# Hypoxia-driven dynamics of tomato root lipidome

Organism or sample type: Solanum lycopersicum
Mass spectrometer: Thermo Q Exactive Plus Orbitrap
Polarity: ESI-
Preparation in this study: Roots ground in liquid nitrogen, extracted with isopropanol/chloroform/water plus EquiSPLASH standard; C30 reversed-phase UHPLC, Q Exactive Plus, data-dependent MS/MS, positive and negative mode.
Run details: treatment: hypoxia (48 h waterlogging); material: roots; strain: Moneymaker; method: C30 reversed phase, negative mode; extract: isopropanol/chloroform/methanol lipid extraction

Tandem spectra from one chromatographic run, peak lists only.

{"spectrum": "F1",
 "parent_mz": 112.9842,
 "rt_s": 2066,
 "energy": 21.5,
 "moz": [68.9942,112.9842,68.9283],
 "I": [100,9,4]}

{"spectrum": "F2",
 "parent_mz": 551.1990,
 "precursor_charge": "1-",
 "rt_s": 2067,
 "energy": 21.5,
 "moz": [112.9842,68.9942],
 "I": [100,11]}

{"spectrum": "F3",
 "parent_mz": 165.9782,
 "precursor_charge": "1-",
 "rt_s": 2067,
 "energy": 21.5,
 "moz": [165.9781,134.0051,138.0184,57.9740],
 "I": [100,1,1,1]}

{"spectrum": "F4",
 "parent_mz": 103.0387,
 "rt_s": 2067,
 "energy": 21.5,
 "moz": [57.0331,70.0893,59.0487,103.0389,59.0123],
 "I": [100,44,27,23,5]}

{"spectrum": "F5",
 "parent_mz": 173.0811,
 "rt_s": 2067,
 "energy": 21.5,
 "moz": [173.0811,68.9648,111.0803,112.9844,59.0124,127.1117,155.8866,78.9533,76.9577,129.0912],
 "I": [100,73,51,13,9,7,7,6,6,5]}

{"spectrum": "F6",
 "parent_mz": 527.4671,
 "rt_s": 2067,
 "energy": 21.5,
 "moz": [527.4665,212.9104,70.9269,241.9144,112.9840,435.4208,91.0206,199.8509,327.8520,178.1350],
 "I": [100,7,7,6,3,2,2,2,1,1]}

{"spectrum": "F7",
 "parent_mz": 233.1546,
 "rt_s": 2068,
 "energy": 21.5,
 "moz": [233.1517,138.9989,201.9401,200.9394,159.8929,112.9843,188.9417,158.8942,200.8661,157.8840],
 "I": [100,34,28,26,11,10,9,8,7,7]}

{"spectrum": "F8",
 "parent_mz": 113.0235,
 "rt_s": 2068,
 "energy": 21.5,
 "moz": [68.9943],
 "I": [100]}

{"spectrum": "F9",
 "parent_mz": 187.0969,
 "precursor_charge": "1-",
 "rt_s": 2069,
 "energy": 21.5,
 "moz": [187.0970,125.0959,159.8930,158.8921,143.8979,142.8971,99.9245,115.9195,59.0123,126.0992],
 "I": [100,54,35,29,22,16,7,5,5,3]}

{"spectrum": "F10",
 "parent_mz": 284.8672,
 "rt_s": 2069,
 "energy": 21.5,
 "moz": [252.8771,158.8894,112.9843],
 "I": [100,9,9]}

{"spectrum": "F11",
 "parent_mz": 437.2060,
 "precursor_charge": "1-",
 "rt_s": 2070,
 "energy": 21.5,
 "moz": [112.9842,68.9942],
 "I": [100,9]}

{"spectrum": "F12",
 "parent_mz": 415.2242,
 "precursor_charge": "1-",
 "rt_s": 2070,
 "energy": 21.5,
 "moz": [112.9841,212.9103,319.6964,213.9136],
 "I": [100,81,76,75]}

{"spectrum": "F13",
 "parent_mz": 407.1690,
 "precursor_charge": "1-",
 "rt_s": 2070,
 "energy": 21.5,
 "moz": [112.9843,68.9942],
 "I": [100,7]}

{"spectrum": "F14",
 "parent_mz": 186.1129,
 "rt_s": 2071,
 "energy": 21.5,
 "moz": [186.1127,125.0960,158.8919,142.8971,112.9840,115.9192,91.8808,173.2154],
 "I": [100,57,26,21,3,3,2,2]}

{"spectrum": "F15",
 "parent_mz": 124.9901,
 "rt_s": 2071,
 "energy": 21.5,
 "moz": [96.9587,124.9900,71.0724,71.0762,71.0794,97.0280,99.0386,85.1185],
 "I": [100,86,33,18,12,9,9,9]}

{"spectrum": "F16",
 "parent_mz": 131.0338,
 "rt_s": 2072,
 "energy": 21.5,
 "moz": [87.0436,131.0336,85.0644,113.9250,54.0104,112.0210],
 "I": [100,33,32,21,11,11]}

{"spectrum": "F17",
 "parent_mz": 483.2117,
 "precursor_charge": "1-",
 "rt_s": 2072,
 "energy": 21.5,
 "moz": [158.9741,112.9838,115.9194,91.0202,140.1257,171.9637,110.9379],
 "I": [100,89,51,21,17,17,15]}

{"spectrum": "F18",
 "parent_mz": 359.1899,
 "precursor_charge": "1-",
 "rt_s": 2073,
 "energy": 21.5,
 "moz": [233.1658,112.9841,295.1818,164.0417],
 "I": [100,73,66,27]}

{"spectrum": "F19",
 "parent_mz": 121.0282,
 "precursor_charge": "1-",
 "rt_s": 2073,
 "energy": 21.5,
 "moz": [121.0282,94.0284,94.9622],
 "I": [100,5,2]}

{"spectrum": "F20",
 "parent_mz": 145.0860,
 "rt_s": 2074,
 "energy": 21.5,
 "moz": [115.9194,100.9322,101.0594,83.0488,145.0858,99.0801,70.9597,116.9195,116.9270,102.0333],
 "I": [100,39,34,31,24,19,14,8,5,4]}

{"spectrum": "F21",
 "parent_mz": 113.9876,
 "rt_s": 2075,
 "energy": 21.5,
 "moz": [68.9943,69.9976,113.9876,57.0330,59.0487],
 "I": [100,81,14,4,4]}

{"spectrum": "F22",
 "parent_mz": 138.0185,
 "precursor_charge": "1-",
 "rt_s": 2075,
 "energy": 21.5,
 "moz": [138.0185,108.0204,70.3114,96.9586,101.5502,63.3739,56.6969,53.2864],
 "I": [100,12,10,3,1,1,1,1]}

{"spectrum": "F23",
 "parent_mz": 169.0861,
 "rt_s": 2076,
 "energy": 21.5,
 "moz": [125.0957,169.0860,125.0595,97.0644,55.0173,118.9420,93.0749],
 "I": [100,66,12,11,7,6,6]}

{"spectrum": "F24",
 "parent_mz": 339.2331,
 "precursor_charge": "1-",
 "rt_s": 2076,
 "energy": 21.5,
 "moz": [339.2330,163.1115],
 "I": [100,4]}

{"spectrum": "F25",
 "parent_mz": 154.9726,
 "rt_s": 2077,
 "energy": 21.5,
 "moz": [112.9843,60.9856,68.9943,58.9900],
 "I": [100,26,17,11]}

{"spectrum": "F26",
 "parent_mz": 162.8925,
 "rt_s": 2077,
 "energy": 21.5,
 "moz": [162.8925,118.9913,91.0207,119.0490,75.9134,130.0181,102.0050,111.0882,109.9035],
 "I": [100,4,3,3,1,1,1,1,1]}

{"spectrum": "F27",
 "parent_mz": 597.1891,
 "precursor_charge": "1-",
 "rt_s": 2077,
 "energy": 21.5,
 "moz": [158.9744,115.9194,112.9841,100.9320,133.0677,91.0209,284.1949,505.6682,64.0402,108.0341],
 "I": [100,48,14,12,6,5,4,4,3,3]}

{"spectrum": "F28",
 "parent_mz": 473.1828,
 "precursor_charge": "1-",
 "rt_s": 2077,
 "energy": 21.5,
 "moz": [112.9843,70.8958,68.9941,226.1928,139.0296,398.0289,55.0052,197.2368],
 "I": [100,20,8,4,4,4,4,4]}

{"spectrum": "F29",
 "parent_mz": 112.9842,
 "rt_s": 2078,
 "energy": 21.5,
 "moz": [68.9942,112.9842,68.9303],
 "I": [100,9,5]}

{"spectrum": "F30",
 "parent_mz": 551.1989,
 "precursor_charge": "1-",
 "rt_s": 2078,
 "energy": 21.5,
 "moz": [112.9842,68.9943],
 "I": [100,10]}

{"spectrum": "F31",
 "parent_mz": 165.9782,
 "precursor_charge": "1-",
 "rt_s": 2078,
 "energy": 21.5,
 "moz": [165.9781,57.9742,134.0057,58.0267],
 "I": [100,1,1,1]}

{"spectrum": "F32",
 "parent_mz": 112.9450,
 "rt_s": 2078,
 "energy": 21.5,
 "moz": [68.9942],
 "I": [100]}

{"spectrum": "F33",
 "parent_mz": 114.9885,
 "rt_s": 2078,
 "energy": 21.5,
 "moz": [68.9942,99.9246,71.0188,71.0122,114.9888,97.9297,57.0329],
 "I": [100,27,16,14,9,5,4]}

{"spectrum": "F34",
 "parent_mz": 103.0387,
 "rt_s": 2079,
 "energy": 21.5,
 "moz": [57.0331,59.0488,103.0387,61.9868,59.0123],
 "I": [100,22,19,8,6]}

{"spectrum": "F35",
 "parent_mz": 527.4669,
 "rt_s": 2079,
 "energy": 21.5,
 "moz": [527.4669,212.9101,241.9133,435.4228,112.9843,91.0209,493.2356,93.0162,105.9975],
 "I": [100,5,5,3,3,2,1,1,1]}

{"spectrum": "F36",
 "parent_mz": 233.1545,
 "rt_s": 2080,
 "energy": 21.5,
 "moz": [233.1521,138.9988,200.9396,201.9404,188.9415,112.9841,159.8929,157.8843,158.8927,158.8844],
 "I": [100,37,24,24,10,9,9,7,5,4]}

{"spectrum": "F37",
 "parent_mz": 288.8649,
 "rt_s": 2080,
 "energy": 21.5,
 "moz": [256.8750,162.8874,288.8654],
 "I": [100,9,4]}

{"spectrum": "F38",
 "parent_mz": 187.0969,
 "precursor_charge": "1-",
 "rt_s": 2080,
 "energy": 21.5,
 "moz": [187.0969,125.0958,159.8929,158.8923,143.8976,142.8969,99.9243,116.9275,115.9194,126.0991],
 "I": [100,45,31,24,22,19,8,4,4,4]}

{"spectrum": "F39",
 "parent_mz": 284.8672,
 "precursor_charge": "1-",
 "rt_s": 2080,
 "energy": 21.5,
 "moz": [252.8771,112.9841,158.8895,284.8672],
 "I": [100,9,7,4]}

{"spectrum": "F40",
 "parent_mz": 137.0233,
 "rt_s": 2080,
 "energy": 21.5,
 "moz": [137.0233,93.0331,93.0444,108.0204,67.8898],
 "I": [100,95,21,20,6]}

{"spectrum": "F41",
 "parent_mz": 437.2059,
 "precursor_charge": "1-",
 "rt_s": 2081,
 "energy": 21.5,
 "moz": [112.9843,68.9943],
 "I": [100,11]}

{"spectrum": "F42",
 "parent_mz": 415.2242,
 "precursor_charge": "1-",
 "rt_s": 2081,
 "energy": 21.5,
 "moz": [212.9098,213.9116,241.9137,112.9847,242.9162,319.2954,195.1006,220.7567,168.8750,249.9205],
 "I": [100,71,58,57,49,47,47,44,42,41]}

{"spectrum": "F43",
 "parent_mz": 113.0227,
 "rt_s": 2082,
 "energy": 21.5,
 "moz": [68.9943],
 "I": [100]}

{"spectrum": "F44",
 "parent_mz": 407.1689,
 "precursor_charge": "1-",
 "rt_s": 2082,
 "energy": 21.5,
 "moz": [112.9843,68.9943],
 "I": [100,7]}

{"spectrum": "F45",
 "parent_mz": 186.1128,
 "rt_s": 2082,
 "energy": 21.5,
 "moz": [186.1129,125.0958,158.8921,142.8971,99.9243,112.9846,59.0123],
 "I": [100,50,27,16,5,3,2]}

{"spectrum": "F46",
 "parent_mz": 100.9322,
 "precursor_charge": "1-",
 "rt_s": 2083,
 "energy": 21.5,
 "moz": [100.9321,58.8940],
 "I": [100,2]}

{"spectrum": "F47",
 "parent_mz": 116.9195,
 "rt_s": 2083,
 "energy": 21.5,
 "moz": [99.9243,73.0280,100.9246,71.0487,59.0123],
 "I": [100,38,9,8,5]}

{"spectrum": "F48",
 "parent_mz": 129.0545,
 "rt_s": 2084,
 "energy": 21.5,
 "moz": [85.0280,61.9869,101.0230],
 "I": [100,78,45]}

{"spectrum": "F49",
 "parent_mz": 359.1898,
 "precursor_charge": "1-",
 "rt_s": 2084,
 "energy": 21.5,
 "moz": [233.1655,112.9841,295.1831,70.9342,53.0007,221.0434],
 "I": [100,76,59,25,25,24]}

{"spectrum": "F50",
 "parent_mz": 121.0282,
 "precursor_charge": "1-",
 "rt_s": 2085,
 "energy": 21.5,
 "moz": [121.0282,70.6972,94.0281,58.1786,55.6108,98.4799,80.8337],
 "I": [100,16,3,2,2,2,2]}

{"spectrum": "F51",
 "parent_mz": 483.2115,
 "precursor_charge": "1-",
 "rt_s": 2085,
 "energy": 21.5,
 "moz": [112.9843,158.9744,100.9323,115.9201,309.9024,472.5441],
 "I": [100,92,36,33,25,22]}

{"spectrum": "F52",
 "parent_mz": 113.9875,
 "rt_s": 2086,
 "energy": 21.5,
 "moz": [68.9943,69.9976,113.9877,59.0488,57.0330],
 "I": [100,88,15,5,4]}

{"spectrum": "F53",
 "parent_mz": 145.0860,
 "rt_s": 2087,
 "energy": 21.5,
 "moz": [115.9193,100.9322,101.0592,83.0487,145.0859,99.0800,70.9620,116.9193,99.9241,70.9662],
 "I": [100,42,41,33,19,15,12,10,8,6]}

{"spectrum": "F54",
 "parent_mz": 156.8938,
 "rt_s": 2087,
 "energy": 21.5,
 "moz": [156.8938,68.9214,113.9249,89.0230,113.0595,98.9376,68.9256,99.9251,111.0076],
 "I": [100,35,30,17,17,11,9,2,2]}

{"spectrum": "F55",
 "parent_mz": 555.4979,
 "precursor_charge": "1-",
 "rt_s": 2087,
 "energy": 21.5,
 "moz": [555.4977,70.9276,463.4503,122.0067,225.1167],
 "I": [100,7,3,2,1]}

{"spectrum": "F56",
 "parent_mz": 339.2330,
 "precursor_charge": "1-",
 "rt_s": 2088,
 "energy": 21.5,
 "moz": [339.2329,163.1115],
 "I": [100,4]}

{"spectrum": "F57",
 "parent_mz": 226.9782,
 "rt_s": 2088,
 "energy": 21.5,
 "moz": [112.9842,68.9942],
 "I": [100,7]}

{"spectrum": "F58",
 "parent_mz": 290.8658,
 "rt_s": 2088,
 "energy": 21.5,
 "moz": [258.8758,164.8878,70.9992,290.8655],
 "I": [100,14,6,3]}

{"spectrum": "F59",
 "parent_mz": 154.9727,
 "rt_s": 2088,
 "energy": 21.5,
 "moz": [112.9842,60.9856,68.9943,58.9900,101.0369],
 "I": [100,25,18,9,3]}

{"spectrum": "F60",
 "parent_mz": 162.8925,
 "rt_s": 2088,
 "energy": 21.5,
 "moz": [162.8926,118.9915,119.0490],
 "I": [100,5,3]}
